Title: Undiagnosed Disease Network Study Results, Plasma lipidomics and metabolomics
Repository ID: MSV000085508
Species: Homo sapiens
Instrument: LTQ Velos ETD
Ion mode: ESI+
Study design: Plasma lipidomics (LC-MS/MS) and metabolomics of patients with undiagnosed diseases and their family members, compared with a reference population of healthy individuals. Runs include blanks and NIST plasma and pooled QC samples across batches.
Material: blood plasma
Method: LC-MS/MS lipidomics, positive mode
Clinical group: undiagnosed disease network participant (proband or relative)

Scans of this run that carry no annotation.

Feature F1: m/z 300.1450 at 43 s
97.9994: 2
114.9998: 3
123.0941: 6
136.9714: 4
155.8820: 3
167.9356: 3
177.0076: 2
186.1714: 2
199.0172: 3
208.1128: 6
237.1462: 6
240.1207: 5
254.2797: 8
256.2890: 3
257.1971: 2
259.2205: 5
266.2785: 3
272.1035: 4
281.1033: 2
282.2290: 60
283.1824: 100

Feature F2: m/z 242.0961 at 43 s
106.0649: 2
171.1129: 1
201.0693: 2
242.0963: 100

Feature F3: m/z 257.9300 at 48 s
86.0773: 3
97.0039: 4
113.0366: 7
117.1261: 7
127.0105: 5
143.0954: 6
156.0948: 14
167.8506: 6
183.2089: 6
186.1691: 7
195.0976: 4
198.0467: 18
199.0587: 7
200.0311: 14
216.7499: 18
223.1237: 14
225.0026: 3
226.1920: 6
229.1559: 12
239.1580: 17
240.1926: 100
241.1108: 12

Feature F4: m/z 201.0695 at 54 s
114.0408: 8
139.0276: 6
139.9893: 26
142.0549: 25
143.0524: 28
159.9034: 100
164.9689: 5
173.2104: 6
184.2102: 10

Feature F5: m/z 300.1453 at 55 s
73.0986: 5
106.1342: 12
109.0845: 2
126.9365: 17
137.0689: 18
151.1858: 14
158.1298: 6
160.1883: 4
168.0747: 4
180.1668: 5
182.2203: 4
197.0985: 23
225.9657: 17
239.0903: 5
240.1490: 18
241.2224: 32
242.0978: 16
255.9735: 11
258.1757: 2
269.9118: 2
282.3377: 49
283.3155: 100

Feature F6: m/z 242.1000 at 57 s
106.0645: 1
201.0699: 1
242.0963: 100

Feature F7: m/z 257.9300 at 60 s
82.1037: 5
84.0976: 4
99.9848: 9
122.1642: 5
123.1446: 4
149.1953: 7
159.1677: 4
170.9338: 5
174.1640: 8
180.9492: 8
189.8484: 6
197.2525: 7
198.2049: 15
199.2068: 6
200.1812: 9
211.1970: 12
214.1673: 10
216.0929: 13
216.9931: 18
225.2050: 6
240.2379: 100
241.1753: 47

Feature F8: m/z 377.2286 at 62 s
116.0870: 8
123.9804: 9
128.9532: 15
139.9125: 8
144.0636: 12
167.8383: 8
235.2365: 8
255.3072: 8
256.8922: 32
260.8616: 49
274.8928: 12
278.8510: 90
278.8809: 9
292.8733: 14
296.8636: 100
316.8191: 24
316.9008: 11
334.8334: 10
340.8285: 24
352.8389: 7
358.8326: 8

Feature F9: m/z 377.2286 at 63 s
165.0782: 6
202.9304: 10
205.1682: 9
211.1413: 14
222.9427: 7
233.1784: 6
235.1999: 6
241.1096: 13
278.9832: 36
293.1670: 5
314.0938: 5
316.8895: 46
319.1719: 10
321.1986: 8
334.9571: 7
336.2894: 6
345.0684: 13
350.3142: 6
358.9973: 100
360.0252: 10
361.2129: 12
369.1609: 8

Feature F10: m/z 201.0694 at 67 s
104.9936: 14
112.0271: 63
115.0802: 14
140.9470: 27
155.1310: 9
158.0583: 29
159.9600: 93
183.1678: 100
184.0929: 58

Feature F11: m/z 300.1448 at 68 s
88.0977: 6
98.0791: 3
121.9336: 2
161.1235: 10
168.0654: 3
192.0728: 3
211.8807: 7
213.1937: 7
220.9517: 4
227.1599: 4
237.2208: 4
240.1774: 17
240.8529: 13
254.2684: 3
256.2747: 8
259.0617: 14
282.2129: 54
283.2007: 100
284.0648: 5

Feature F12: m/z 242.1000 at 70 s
106.0647: 1
201.0702: 1
242.0962: 100

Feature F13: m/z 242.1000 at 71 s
81.0066: 2
111.0521: 11
112.0969: 4
129.0329: 2
135.0610: 5
154.0327: 5
156.1594: 7
157.1352: 7
165.8398: 6
182.0251: 7
182.9983: 17
199.8104: 9
200.9183: 7
206.1965: 3
214.2647: 16
223.2460: 10
224.2347: 100
225.0547: 16

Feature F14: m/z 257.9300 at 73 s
103.0977: 7
117.0251: 21
126.1223: 4
142.0052: 6
152.0391: 7
155.1664: 4
155.9520: 15
156.9810: 19
167.1878: 8
175.8990: 15
177.7892: 10
180.2159: 13
182.1787: 8
196.2200: 4
197.2209: 6
197.9542: 21
213.2136: 7
214.0209: 19
215.0578: 31
220.1892: 17
226.1155: 17
241.2563: 100

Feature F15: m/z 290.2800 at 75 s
100.1025: 3
102.0445: 2
111.9490: 2
134.9664: 5
136.0110: 4
169.0442: 24
184.8221: 2
193.0352: 6
205.9976: 2
217.1755: 4
218.8032: 3
227.1342: 11
231.1411: 3
233.0405: 3
248.1791: 12
255.2264: 4
260.0231: 3
262.2801: 7
273.0542: 100
274.0768: 3
287.8790: 3

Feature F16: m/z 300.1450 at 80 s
79.1145: 2
111.0535: 3
117.1142: 4
138.1752: 6
141.0944: 3
151.0464: 4
180.9064: 3
197.0852: 3
205.0072: 5
211.8828: 8
213.2045: 11
226.0638: 3
240.1454: 2
242.2558: 6
251.0937: 5
254.7924: 4
256.2405: 8
264.2991: 7
282.2664: 100
283.1643: 69

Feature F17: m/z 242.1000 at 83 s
106.0648: 1
242.0962: 100

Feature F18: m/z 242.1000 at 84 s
58.9984: 2
110.9622: 14
112.1020: 8
122.0463: 16
154.0149: 9
156.0424: 6
160.0730: 9
169.1274: 7
172.2100: 12
182.1633: 53
184.1173: 10
185.2185: 4
198.1350: 4
199.0424: 13
200.9946: 8
207.1596: 12
210.2498: 4
211.1807: 3
224.1546: 100
225.2363: 13

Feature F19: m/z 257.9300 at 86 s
100.0000: 34
114.0801: 3
118.0793: 6
120.8983: 15
130.0984: 4
147.1084: 3
165.1497: 6
170.1552: 14
173.0293: 4
185.2346: 20
185.9652: 12
187.1881: 11
197.0583: 13
197.9168: 9
199.2374: 6
214.0936: 4
216.9173: 7
221.9301: 22
229.1188: 16
230.1992: 10
240.3015: 100
241.1520: 69

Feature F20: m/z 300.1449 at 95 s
127.0372: 7
158.0333: 2
172.0477: 7
186.0090: 3
188.2265: 11
189.1984: 2
198.0610: 9
200.2106: 11
211.2188: 14
217.9623: 2
239.0200: 3
240.1473: 4
241.1288: 4
242.0992: 7
253.9606: 2
255.2361: 2
257.3240: 6
258.8964: 9
264.2256: 5
282.1687: 100
283.1558: 95
300.1426: 11

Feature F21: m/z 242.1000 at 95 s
106.0645: 1
242.0963: 100

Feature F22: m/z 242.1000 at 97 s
85.0725: 6
136.1338: 7
151.9982: 4
166.1708: 5
172.1255: 3
182.1420: 7
194.0667: 3
195.9477: 3
198.1279: 2
199.0120: 5
200.0433: 2
206.0000: 5
207.1380: 11
208.1913: 3
209.8427: 8
211.2170: 4
215.8855: 4
223.0971: 12
224.1320: 100
225.0298: 28

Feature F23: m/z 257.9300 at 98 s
98.9754: 30
186.0594: 15
214.9543: 19
257.9329: 100

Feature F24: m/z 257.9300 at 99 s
111.9537: 3
121.1064: 5
137.0500: 7
138.9609: 4
141.8734: 8
143.9579: 16
146.0805: 2
157.2032: 6
171.1425: 3
197.1925: 19
198.1726: 17
199.1475: 19
207.0739: 5
208.0629: 7
214.9554: 4
215.8890: 4
216.9379: 4
229.1623: 4
229.9951: 16
239.1395: 14
240.1622: 100
241.1259: 55

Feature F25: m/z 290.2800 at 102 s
111.1271: 2
127.0130: 3
128.8884: 5
165.1271: 3
167.0897: 6
169.1573: 9
185.1133: 10
195.1873: 2
204.8493: 7
211.0682: 3
226.9082: 16
230.2151: 10
231.0713: 5
232.0900: 8
248.1263: 16
248.9059: 4
259.2104: 2
262.0948: 6
272.2430: 43
273.1117: 100

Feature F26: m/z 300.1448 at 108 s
83.0388: 4
111.0924: 4
135.0479: 5
158.0129: 5
167.9598: 14
172.0544: 4
186.1911: 14
194.1118: 12
195.0890: 6
213.1364: 8
215.0142: 9
216.1342: 5
222.1572: 7
240.0012: 14
241.0931: 8
254.1537: 8
256.1540: 5
258.1228: 6
265.2519: 6
268.0861: 7
282.2126: 33
283.1916: 100

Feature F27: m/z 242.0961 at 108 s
106.0650: 1
196.0793: 1
201.0695: 2
242.0962: 100

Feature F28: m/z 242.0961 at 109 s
74.0445: 4
81.9482: 17
95.0486: 11
111.1205: 4
114.0825: 12
124.0245: 16
140.8776: 7
155.0681: 13
172.1018: 5
175.0256: 25
180.0511: 21
182.0784: 53
195.1714: 4
196.0099: 53
197.1876: 4
199.1723: 13
200.0835: 19
200.9777: 38
204.8114: 5
214.2410: 8
224.2247: 100
225.2691: 24

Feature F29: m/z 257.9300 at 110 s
98.9751: 41
142.1602: 17
156.1751: 28
186.0595: 15
214.9551: 21
257.9333: 100

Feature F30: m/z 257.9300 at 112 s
138.1681: 12
141.0833: 8
141.9720: 7
143.0654: 3
144.1316: 8
174.2001: 5
178.1393: 4
178.8420: 8
190.9953: 3
196.1743: 9
198.9483: 5
211.1657: 3
214.1108: 5
215.1181: 5
216.0166: 24
223.2670: 5
229.1725: 16
230.2058: 10
240.2066: 100
241.1726: 74

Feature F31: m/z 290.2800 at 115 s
129.0248: 10
141.1656: 2
147.1277: 3
157.8183: 4
166.0919: 8
167.1918: 3
169.1999: 9
177.1881: 3
184.1056: 4
189.0720: 4
191.1357: 3
205.0351: 2
215.1117: 6
226.0330: 3
227.0762: 17
230.2589: 4
231.0627: 5
235.2173: 2
245.2662: 4
248.1290: 5
255.1954: 2
273.2653: 100

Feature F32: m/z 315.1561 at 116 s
108.1032: 20
109.0117: 27
133.8711: 9
137.0762: 16
139.0548: 14
180.9532: 15
182.1184: 19
183.0836: 9
187.1645: 49
212.1970: 40
227.0930: 16
237.2318: 18
253.1881: 10
255.1907: 58
257.2424: 12
258.0407: 24
269.1950: 15
271.2528: 15
272.0099: 18
273.2071: 22
297.0280: 100
298.2139: 61

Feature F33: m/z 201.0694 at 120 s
119.1547: 11
132.0092: 13
140.9839: 72
141.9877: 29
142.8985: 28
155.0426: 8
158.0409: 7
160.1030: 100
173.2115: 13
183.1479: 8
184.1818: 21

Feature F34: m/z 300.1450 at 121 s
139.0854: 9
141.0834: 4
156.0285: 5
168.1086: 18
169.0802: 11
182.9530: 6
193.9802: 4
197.2006: 5
200.1155: 4
212.0266: 6
240.2024: 18
240.9388: 11
241.8064: 6
254.3002: 8
255.1624: 3
258.2301: 17
258.9209: 5
262.1755: 9
264.2470: 4
265.2658: 3
282.1667: 100
283.0094: 63

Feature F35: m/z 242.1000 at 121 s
106.0646: 1
201.0685: 1
242.0960: 100

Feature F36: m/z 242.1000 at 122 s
72.0386: 5
81.0856: 9
111.0847: 5
137.0536: 5
142.0870: 5
146.1733: 9
167.0372: 14
170.8912: 8
182.1808: 13
184.0849: 9
196.2392: 6
200.9907: 37
210.2666: 12
214.2741: 32
224.2178: 100
225.1620: 9

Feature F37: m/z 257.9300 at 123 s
98.9752: 78
142.1593: 51
156.1749: 51
172.9459: 23
186.0573: 24
214.9548: 28
257.9337: 100

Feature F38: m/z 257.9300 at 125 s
99.1012: 4
100.0989: 11
104.0348: 4
121.0900: 6
142.0981: 23
156.1322: 12
170.1824: 12
172.1605: 3
195.1380: 4
197.0205: 18
198.1382: 9
200.1383: 7
210.2144: 8
214.1757: 4
215.1648: 13
215.8687: 3
216.9492: 10
231.0169: 8
239.2005: 31
240.1932: 97
241.1635: 100
243.2783: 7

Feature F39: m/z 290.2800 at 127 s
107.0862: 3
125.0332: 4
151.9510: 6
159.0717: 4
168.9741: 25
176.8868: 2
179.9787: 3
185.1440: 9
187.9098: 2
203.1172: 4
214.0877: 5
218.9355: 9
227.0979: 23
230.0335: 8
231.0553: 9
232.0394: 4
245.9698: 4
248.0584: 12
261.9984: 4
272.0048: 23
273.0885: 100

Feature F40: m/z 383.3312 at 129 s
123.0926: 4
125.0863: 7
163.1976: 10
185.0958: 5
199.1425: 13
218.2518: 4
267.2251: 4
284.8870: 11
286.0184: 4
297.3552: 5
319.9349: 6
323.1378: 23
323.8817: 6
325.1391: 5
327.1874: 7
337.1123: 8
338.9797: 6
340.9998: 6
355.1999: 5
361.7397: 4
365.1833: 100
366.1109: 10

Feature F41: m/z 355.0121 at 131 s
143.0204: 6
180.7809: 5
199.1496: 13
207.1689: 6
229.2708: 39
233.1993: 6
247.0424: 7
255.2855: 15
257.0378: 31
267.1008: 18
281.3440: 10
291.2092: 5
293.0104: 30
295.0063: 44
296.3552: 8
308.9615: 38
311.3022: 8
316.9230: 6
337.0226: 100
337.7452: 9
338.3506: 9
341.1252: 7

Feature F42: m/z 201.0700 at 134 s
105.1271: 18
113.0659: 45
141.0535: 100
147.1877: 12
159.1725: 52
160.1745: 92
183.2319: 62

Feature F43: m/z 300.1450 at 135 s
71.0808: 3
86.1017: 8
106.0782: 4
117.0404: 4
122.0022: 5
124.0671: 3
186.1693: 8
211.2576: 5
212.0869: 3
228.1825: 3
237.0653: 3
240.1373: 4
242.2275: 5
244.0383: 3
254.1612: 4
255.0634: 16
255.9565: 4
258.2510: 4
260.0902: 8
265.1936: 5
282.1740: 72
283.0518: 100

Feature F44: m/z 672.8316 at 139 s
339.7613: 25
361.1457: 37
373.4077: 22
553.2126: 37
555.2375: 22
567.3851: 24
574.5643: 43
575.1680: 33
598.7122: 29
611.8310: 46
613.6270: 28
614.3494: 80
615.2227: 23
630.2195: 27
631.1705: 38
636.9388: 44
640.2560: 34
641.3377: 31
654.3333: 48
655.3216: 47
663.7949: 36
664.4167: 100

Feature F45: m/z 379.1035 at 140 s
126.9357: 10
163.0530: 12
179.2109: 12
186.1129: 13
187.0415: 13
195.0418: 38
241.0237: 12
244.0904: 15
246.1654: 12
259.0229: 27
272.1524: 11
288.9940: 19
321.0502: 100
355.7712: 10

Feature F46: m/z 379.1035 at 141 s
114.1123: 4
221.0434: 4
223.2446: 3
238.0961: 3
244.0828: 3
267.1629: 3
287.0974: 4
291.2650: 3
304.3490: 3
319.1527: 6
320.9501: 100
323.1257: 3
329.1368: 5
332.1846: 2
335.2534: 3
338.0291: 3
345.2087: 2
346.1018: 3
347.1293: 12
360.2215: 3
361.2282: 31
362.1536: 7

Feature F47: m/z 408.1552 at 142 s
127.0161: 4
165.0310: 4
181.0222: 2
195.0419: 66
321.0501: 100
328.1911: 8

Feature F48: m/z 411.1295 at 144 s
94.9553: 4
102.0029: 3
110.0286: 3
127.0155: 26
133.0861: 4
151.0774: 3
197.0576: 16
226.1084: 12
227.0681: 100
327.0803: 4
353.0760: 15
368.2264: 7
369.1454: 5

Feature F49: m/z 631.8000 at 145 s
123.1168: 6
205.0973: 3
233.0561: 5
255.1124: 4
260.1129: 21
261.1169: 2
269.1279: 3
283.1071: 4
286.1313: 4
299.1391: 100
300.1432: 9
301.1186: 15
314.1948: 2
326.1263: 3
327.1348: 3
360.9681: 76
373.1968: 22
374.1982: 2
383.1593: 4
513.2066: 3
571.2185: 6
572.2236: 4

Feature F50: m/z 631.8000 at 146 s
259.9844: 10
299.0792: 100
300.0613: 21
301.0455: 19
373.1811: 23
383.1289: 7
399.1609: 6
427.0966: 7
513.1382: 7
514.0961: 7
569.0894: 7
570.1418: 9
571.1581: 21
572.1627: 9
587.1426: 73
588.2350: 24
599.3094: 14
600.1987: 6
601.3716: 6
613.1925: 17
614.4232: 27
615.3375: 11

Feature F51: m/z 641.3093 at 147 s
180.0656: 13
283.0814: 13
312.0842: 13
355.2003: 14
371.1046: 12
397.0968: 17
425.6729: 14
503.3834: 23
537.9775: 12
543.2712: 30
543.9710: 12
557.3597: 15
575.3903: 20
581.4267: 13
583.2426: 100
599.3020: 15
605.3359: 15
609.2209: 39
623.3976: 56
624.5188: 24
629.4715: 34
641.3151: 31

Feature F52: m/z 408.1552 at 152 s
165.0308: 5
195.0419: 57
321.0501: 100

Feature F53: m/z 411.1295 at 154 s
96.0336: 7
110.8494: 6
124.0948: 5
127.0154: 19
152.0330: 6
197.0591: 14
210.0518: 10
227.0680: 100
232.7586: 7
327.0791: 7
351.1285: 9
353.0787: 9
382.0970: 6

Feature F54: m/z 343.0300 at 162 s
137.1487: 13
154.9925: 16
183.1650: 15
197.0675: 25
211.0794: 21
225.0401: 17
240.2148: 13
243.1582: 48
251.1333: 17
255.1129: 69
261.0307: 100
265.1652: 15
268.2486: 13
269.0948: 20
270.7014: 15
283.1374: 21
285.1823: 23
292.7372: 13
306.9388: 21
311.0455: 25
325.1696: 35
326.1352: 68

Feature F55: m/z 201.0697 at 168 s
88.1256: 69
124.9656: 15
125.9309: 22
128.0466: 12
138.9847: 11
140.8830: 9
155.0553: 20
159.0168: 18
159.9312: 42
165.1045: 28
166.9515: 13
169.1061: 10
170.8883: 4
172.0416: 14
183.0252: 100

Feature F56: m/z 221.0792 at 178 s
83.9870: 8
122.9856: 20
124.8986: 8
133.0453: 14
136.9713: 5
147.8529: 5
148.9196: 2
153.0325: 4
161.1548: 12
161.8364: 6
163.0473: 12
165.0893: 3
177.1522: 4
178.0127: 9
179.0612: 3
182.9537: 5
185.9942: 3
192.8077: 9
203.1255: 100
204.0143: 26
206.0075: 11

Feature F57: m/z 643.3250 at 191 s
280.0920: 4
341.3829: 4
342.1357: 3
369.1205: 5
377.1231: 4
389.3926: 3
449.8323: 4
453.2054: 3
545.2882: 14
558.1323: 8
561.4786: 13
571.1584: 3
583.0372: 12
585.1975: 100
599.1515: 15
601.2709: 5
607.1915: 11
611.1501: 9
615.3129: 4
625.0106: 20
626.2076: 18
634.9547: 15

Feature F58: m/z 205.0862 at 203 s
115.0145: 9
159.1162: 11
160.9481: 15
178.9604: 36
184.2066: 9
205.0881: 100

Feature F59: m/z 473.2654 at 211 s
201.0421: 13
211.1656: 14
252.9377: 19
339.2247: 11
343.2366: 20
371.3511: 17
375.1223: 23
385.0853: 34
397.2839: 18
399.2427: 29
413.1452: 23
414.5084: 27
415.2894: 26
416.1622: 15
417.2659: 28
428.2562: 15
436.3936: 15
437.3317: 30
452.9879: 28
455.2751: 100
456.3169: 45
465.1751: 43

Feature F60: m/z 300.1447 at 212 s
100.0624: 6
113.0725: 3
152.9923: 3
184.0873: 2
185.0542: 3
196.0164: 2
200.1407: 3
212.9618: 4
222.1277: 9
226.1497: 5
227.0818: 3
240.2380: 6
241.1454: 19
244.1680: 4
254.2484: 23
258.1996: 5
268.3329: 7
272.2635: 3
281.0220: 2
282.1467: 42
283.1144: 100
291.9101: 3

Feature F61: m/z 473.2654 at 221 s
208.8932: 22
267.0678: 14
283.1383: 9
312.1609: 11
343.0826: 12
357.1881: 9
371.2131: 9
374.9798: 15
385.1849: 9
387.3684: 10
412.7692: 22
413.4229: 10
415.2059: 9
417.2468: 16
427.2273: 13
437.1169: 55
438.3289: 11
440.5111: 14
443.2559: 13
454.3205: 18
455.2138: 100
464.9438: 21

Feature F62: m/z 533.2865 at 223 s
286.1004: 9
328.2991: 8
343.2190: 9
345.2978: 6
396.7256: 6
403.1247: 10
435.1155: 18
442.9984: 12
446.2386: 10
447.9252: 7
448.8842: 9
464.7271: 7
469.1907: 51
473.1985: 29
474.0539: 16
474.9746: 8
489.1337: 12
497.2608: 17
501.2201: 100
515.1182: 71
516.3538: 32
524.7120: 15

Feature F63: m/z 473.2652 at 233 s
253.2406: 13
303.1664: 22
325.1982: 14
341.2432: 14
343.2258: 15
353.3602: 12
371.2259: 19
375.2191: 12
385.2429: 13
388.0226: 14
399.3756: 13
411.1205: 11
413.1781: 26
414.2161: 22
415.0446: 51
417.2244: 32
426.4803: 23
427.3299: 17
437.3585: 68
454.6715: 47
455.4082: 100
456.1346: 23
